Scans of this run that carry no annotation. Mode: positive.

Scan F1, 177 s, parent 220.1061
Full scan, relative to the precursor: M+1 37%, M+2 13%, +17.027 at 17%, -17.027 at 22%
mz[84.048]=14|mz[105.074]=14|mz[112.034]=14|mz[113.029]=14|mz[124.032]=14|mz[130.060]=55|mz[130.070]=27|mz[132.076]=14|mz[133.078]=27|mz[145.081]=27|mz[146.073]=14|mz[149.069]=27|mz[157.080]=100|mz[158.060]=14|mz[158.089]=14|mz[174.102]=27|mz[185.065]=55|mz[202.044]=14|mz[203.082]=27

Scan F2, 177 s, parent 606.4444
mz[104.106]=34|mz[184.078]=60|mz[184.097]=8|mz[254.804]=4|mz[423.389]=4|mz[550.405]=4|mz[588.442]=21|mz[588.487]=4|mz[606.440]=100

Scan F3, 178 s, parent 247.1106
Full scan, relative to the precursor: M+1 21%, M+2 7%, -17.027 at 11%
mz[44.048]=33|mz[55.022]=33|mz[58.997]=67|mz[67.055]=33|mz[69.072]=33|mz[70.064]=33|mz[74.007]=67|mz[76.021]=33|mz[84.037]=33|mz[86.095]=100|mz[88.025]=67|mz[93.075]=33|mz[98.093]=33|mz[101.042]=67|mz[110.095]=67|mz[116.016]=100|mz[124.089]=33|mz[127.059]=67|mz[130.043]=33|mz[130.056]=67|mz[136.062]=67|mz[144.014]=33|mz[144.081]=67|mz[144.086]=67|mz[162.019]=33

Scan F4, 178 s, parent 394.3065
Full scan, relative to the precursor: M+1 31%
mz[60.082]=67|mz[85.031]=67|mz[86.095]=67|mz[89.056]=67|mz[89.065]=33|mz[110.067]=67|mz[125.000]=100|mz[133.087]=33|mz[136.062]=33|mz[156.076]=100|mz[184.072]=67|mz[184.084]=33|mz[195.125]=33|mz[344.276]=33

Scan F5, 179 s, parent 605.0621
mz[104.100]=67|mz[160.076]=33|mz[184.068]=67|mz[184.078]=100|mz[285.046]=33|mz[587.400]=33|mz[587.431]=33|mz[587.454]=33

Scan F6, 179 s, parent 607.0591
mz[104.110]=46|mz[184.072]=100|mz[588.436]=9|mz[589.411]=9|mz[589.449]=28|mz[589.469]=9

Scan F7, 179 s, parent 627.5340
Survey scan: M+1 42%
mz[81.068]=5|mz[83.085]=5|mz[95.080]=5|mz[99.117]=5|mz[109.099]=5|mz[123.111]=5|mz[147.118]=5|mz[184.064]=5|mz[187.141]=5|mz[265.252]=5|mz[267.259]=5|mz[339.283]=10|mz[341.273]=5|mz[341.297]=19|mz[362.065]=10|mz[362.084]=5|mz[363.090]=10|mz[548.321]=5|mz[627.536]=100

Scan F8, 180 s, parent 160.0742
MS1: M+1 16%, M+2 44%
mz[44.010]=25|mz[61.040]=100|mz[62.038]=25|mz[99.014]=25|mz[106.060]=25|mz[117.058]=25|mz[118.062]=25|mz[130.057]=25|mz[133.078]=25

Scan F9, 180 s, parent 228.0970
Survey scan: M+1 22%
mz[67.055]=50|mz[80.048]=50|mz[81.069]=50|mz[84.047]=50|mz[92.026]=50|mz[94.038]=100|mz[96.052]=100|mz[103.054]=50|mz[112.043]=50|mz[114.048]=50|mz[119.038]=50|mz[130.046]=50|mz[149.127]=50|mz[211.042]=50

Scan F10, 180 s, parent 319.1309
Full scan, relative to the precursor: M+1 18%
mz[67.057]=25|mz[79.051]=25|mz[81.067]=50|mz[81.076]=25|mz[86.009]=25|mz[97.008]=25|mz[107.089]=25|mz[109.068]=25|mz[116.013]=50|mz[123.016]=25|mz[123.031]=50|mz[139.047]=25|mz[141.029]=75|mz[141.038]=100|mz[141.049]=25|mz[156.100]=25|mz[160.068]=25|mz[162.021]=25|mz[167.044]=50|mz[167.055]=75|mz[171.018]=25|mz[182.072]=25|mz[184.070]=75|mz[184.095]=75|mz[189.016]=25|mz[189.022]=25|mz[198.106]=25|mz[199.077]=25|mz[216.111]=50|mz[270.078]=50|mz[283.281]=50|mz[283.302]=25|mz[301.287]=25

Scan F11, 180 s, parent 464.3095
mz[44.046]=20|mz[98.986]=20|mz[112.895]=20|mz[292.292]=100|mz[310.293]=60|mz[310.315]=80|mz[390.241]=20|mz[390.258]=40|mz[390.288]=20|mz[401.089]=20|mz[446.291]=40|mz[446.311]=40|mz[446.338]=20|mz[464.304]=80

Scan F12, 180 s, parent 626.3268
mz[95.088]=8|mz[104.107]=15|mz[184.064]=15|mz[208.072]=8|mz[265.097]=8|mz[266.088]=15|mz[266.102]=15|mz[287.030]=8|mz[288.024]=8|mz[288.040]=23|mz[339.280]=15|mz[340.285]=15|mz[342.305]=8|mz[344.057]=23|mz[344.067]=31|mz[344.093]=8|mz[360.973]=8|mz[362.081]=100

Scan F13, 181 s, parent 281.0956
mz[86.986]=25|mz[88.019]=50|mz[120.046]=25|mz[120.075]=25|mz[130.064]=25|mz[132.070]=25|mz[135.024]=100|mz[135.038]=50|mz[149.030]=25|mz[178.086]=50|mz[190.055]=25|mz[223.074]=25|mz[238.062]=25

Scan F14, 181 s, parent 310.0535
mz[118.062]=25|mz[128.059]=25|mz[129.056]=25|mz[130.060]=100|mz[130.073]=50|mz[146.066]=25|mz[160.070]=50|mz[160.081]=25|mz[174.058]=50|mz[175.055]=25|mz[175.063]=25|mz[246.030]=25|mz[249.108]=25|mz[264.039]=25|mz[282.062]=25

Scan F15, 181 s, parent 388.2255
mz[45.029]=20|mz[89.060]=40|mz[95.084]=20|mz[97.008]=20|mz[111.044]=20|mz[129.051]=20|mz[129.059]=20|mz[133.094]=20|mz[175.154]=20|mz[210.186]=100|mz[210.196]=40|mz[251.144]=40|mz[251.164]=20|mz[268.167]=40|mz[279.145]=20|mz[282.272]=20|mz[285.212]=60|mz[308.170]=20|mz[342.097]=20

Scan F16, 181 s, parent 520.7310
mz[104.103]=14|mz[184.074]=100|mz[264.265]=22|mz[282.277]=4|mz[502.308]=6

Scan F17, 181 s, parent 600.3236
mz[60.079]=15|mz[89.052]=15|mz[89.060]=15|mz[104.101]=15|mz[133.081]=15|mz[136.051]=15|mz[184.072]=59|mz[262.042]=45|mz[262.067]=15|mz[288.045]=15|mz[288.064]=15|mz[306.768]=15|mz[308.760]=15|mz[313.273]=15|mz[314.266]=15|mz[339.288]=30|mz[344.036]=15|mz[344.067]=15|mz[362.068]=59|mz[362.095]=59|mz[364.068]=15|mz[415.258]=15|mz[482.261]=15|mz[540.299]=15|mz[578.406]=30|mz[582.401]=30|mz[600.324]=100

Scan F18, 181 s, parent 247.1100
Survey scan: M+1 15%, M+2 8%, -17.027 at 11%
mz[41.036]=25|mz[55.015]=25|mz[58.062]=25|mz[58.999]=100|mz[61.009]=50|mz[61.013]=25|mz[69.065]=50|mz[74.001]=25|mz[74.010]=75|mz[76.024]=50|mz[84.043]=25|mz[85.011]=50|mz[86.099]=50|mz[88.019]=75|mz[91.050]=25|mz[101.037]=50|mz[101.049]=75|mz[102.033]=25|mz[113.043]=50|mz[116.017]=75|mz[120.075]=25|mz[124.084]=25|mz[127.062]=25|mz[130.051]=75|mz[131.043]=25|mz[136.061]=75|mz[144.009]=25|mz[144.078]=75|mz[144.088]=25|mz[144.100]=50|mz[144.108]=25|mz[158.075]=25|mz[162.014]=25|mz[188.069]=25

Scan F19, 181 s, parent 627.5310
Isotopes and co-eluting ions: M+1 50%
mz[79.053]=4|mz[83.082]=4|mz[85.105]=4|mz[95.085]=9|mz[113.133]=4|mz[121.105]=9|mz[131.085]=4|mz[159.106]=4|mz[203.172]=4|mz[265.248]=4|mz[265.262]=4|mz[269.213]=4|mz[339.278]=9|mz[339.298]=9|mz[341.310]=25|mz[362.071]=4|mz[362.098]=4|mz[363.061]=4|mz[363.074]=4|mz[395.312]=9|mz[553.516]=4|mz[627.536]=100

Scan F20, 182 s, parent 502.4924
mz[44.047]=11|mz[80.946]=11|mz[107.082]=11|mz[136.067]=22|mz[145.088]=11|mz[184.078]=44|mz[247.228]=11|mz[264.267]=100|mz[361.280]=44|mz[459.223]=11

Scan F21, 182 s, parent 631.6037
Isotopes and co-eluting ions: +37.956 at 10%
mz[140.145]=11|mz[492.477]=22|mz[631.612]=100

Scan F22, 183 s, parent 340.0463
mz[71.039]=100|mz[81.076]=50|mz[84.088]=50|mz[88.063]=50|mz[95.088]=50|mz[136.056]=50|mz[172.073]=50|mz[248.044]=100

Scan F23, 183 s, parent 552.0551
mz[71.035]=8|mz[86.096]=8|mz[104.103]=100|mz[105.107]=13|mz[141.063]=4|mz[177.041]=8|mz[179.038]=8|mz[184.072]=87|mz[185.063]=4|mz[185.075]=8|mz[186.070]=4|mz[186.083]=4|mz[258.122]=8|mz[283.042]=4|mz[336.050]=4|mz[338.047]=8|mz[338.062]=4|mz[340.062]=4|mz[369.321]=8|mz[369.335]=4|mz[395.022]=4|mz[444.056]=4|mz[446.062]=8|mz[509.254]=4|mz[533.377]=4|mz[534.367]=17|mz[534.422]=4

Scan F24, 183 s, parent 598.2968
mz[86.093]=20|mz[104.109]=100|mz[184.068]=100|mz[184.088]=20|mz[262.040]=20|mz[288.036]=20|mz[344.075]=80|mz[362.071]=60|mz[362.084]=80|mz[554.382]=20|mz[580.351]=20|mz[580.378]=20

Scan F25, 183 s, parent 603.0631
mz[104.101]=100|mz[265.239]=100

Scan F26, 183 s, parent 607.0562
mz[104.103]=100|mz[287.037]=50|mz[340.044]=100|mz[603.548]=50

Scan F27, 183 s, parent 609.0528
mz[313.557]=100

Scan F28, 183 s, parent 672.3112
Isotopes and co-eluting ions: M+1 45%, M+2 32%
mz[104.109]=24|mz[266.098]=12|mz[344.067]=24|mz[362.090]=36|mz[459.274]=12|mz[654.352]=12|mz[672.317]=100

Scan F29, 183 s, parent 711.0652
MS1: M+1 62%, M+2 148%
mz[283.052]=11|mz[285.039]=11|mz[336.050]=44|mz[336.081]=11|mz[338.044]=67|mz[340.049]=44|mz[355.065]=11|mz[389.021]=22|mz[389.035]=33|mz[389.054]=22|mz[391.030]=63|mz[391.063]=100|mz[392.045]=22|mz[392.062]=11|mz[393.036]=44|mz[393.070]=56|mz[442.050]=22|mz[442.077]=11|mz[444.011]=11|mz[444.041]=55|mz[444.064]=55|mz[444.085]=11|mz[446.021]=11|mz[446.039]=33|mz[446.065]=44|mz[446.086]=22

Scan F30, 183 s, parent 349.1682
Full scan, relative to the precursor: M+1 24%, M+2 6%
mz[122.072]=67|mz[144.036]=8|mz[144.047]=23|mz[206.131]=100

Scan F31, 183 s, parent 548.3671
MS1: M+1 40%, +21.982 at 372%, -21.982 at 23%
mz[86.096]=7|mz[104.110]=77|mz[184.074]=100|mz[185.075]=7|mz[225.024]=5|mz[258.113]=5|mz[264.269]=5|mz[266.095]=10|mz[266.116]=5|mz[284.107]=12|mz[505.206]=5|mz[505.247]=5|mz[528.332]=5|mz[530.372]=20|mz[546.365]=5|mz[548.360]=94

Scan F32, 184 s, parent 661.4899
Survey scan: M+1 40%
mz[184.070]=100|mz[661.481]=16

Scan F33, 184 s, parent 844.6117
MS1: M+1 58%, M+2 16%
mz[264.262]=12|mz[264.271]=4|mz[282.263]=4|mz[502.475]=8|mz[502.509]=12|mz[520.474]=4|mz[520.493]=4|mz[520.516]=4|mz[844.601]=100

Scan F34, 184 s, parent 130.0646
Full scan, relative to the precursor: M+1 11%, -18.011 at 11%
mz[77.039]=100|mz[103.059]=68|mz[128.062]=10

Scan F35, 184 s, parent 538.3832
mz[104.107]=100|mz[184.068]=83|mz[185.075]=7|mz[186.066]=7|mz[258.108]=7|mz[264.274]=13|mz[264.292]=7|mz[281.041]=13|mz[281.060]=7|mz[282.055]=13|mz[282.277]=7|mz[355.322]=7|mz[364.715]=7|mz[417.027]=7|mz[520.346]=13|mz[520.384]=27|mz[536.357]=7|mz[536.373]=7|mz[538.376]=50

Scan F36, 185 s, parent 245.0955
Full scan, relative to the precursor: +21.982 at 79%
mz[58.997]=20|mz[70.068]=20|mz[76.040]=20|mz[84.078]=20|mz[88.019]=20|mz[113.034]=60|mz[113.043]=20|mz[116.014]=100|mz[130.062]=20|mz[157.087]=40|mz[227.094]=20

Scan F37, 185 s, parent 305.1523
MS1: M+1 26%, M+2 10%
mz[56.048]=32|mz[56.053]=16|mz[57.072]=16|mz[61.009]=32|mz[86.092]=48|mz[86.100]=16|mz[98.059]=48|mz[104.055]=100|mz[126.053]=16|mz[127.022]=48|mz[132.089]=16|mz[146.071]=48|mz[153.027]=16|mz[170.060]=32

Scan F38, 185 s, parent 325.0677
mz[209.053]=100|mz[283.044]=100|mz[290.052]=100|mz[325.067]=100

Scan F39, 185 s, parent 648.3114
mz[104.107]=50|mz[184.068]=100|mz[350.012]=50|mz[362.065]=100|mz[362.111]=50|mz[366.004]=50|mz[504.360]=50|mz[588.258]=50

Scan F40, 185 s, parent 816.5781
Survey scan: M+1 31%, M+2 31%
mz[184.076]=36|mz[442.055]=36|mz[444.031]=18|mz[444.064]=18|mz[446.047]=18|mz[446.068]=18|mz[474.457]=18|mz[495.065]=18|mz[497.055]=55|mz[497.083]=36|mz[499.043]=18|mz[798.491]=18|mz[816.588]=100

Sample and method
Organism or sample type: Homo sapiens
MS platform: ABI Sciex 6600 TripleTOF
Study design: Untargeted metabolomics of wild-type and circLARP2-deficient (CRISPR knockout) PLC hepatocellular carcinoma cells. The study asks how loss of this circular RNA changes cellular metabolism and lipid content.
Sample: genotype: wild type; strain: PLC/PRF/5 (PLC) hepatocellular carcinoma cell line; material: Cultured cells; chromatography: HILIC; ACQUITY UPLC BEH Amide (100 x 2.1mm,1.7um)
Project: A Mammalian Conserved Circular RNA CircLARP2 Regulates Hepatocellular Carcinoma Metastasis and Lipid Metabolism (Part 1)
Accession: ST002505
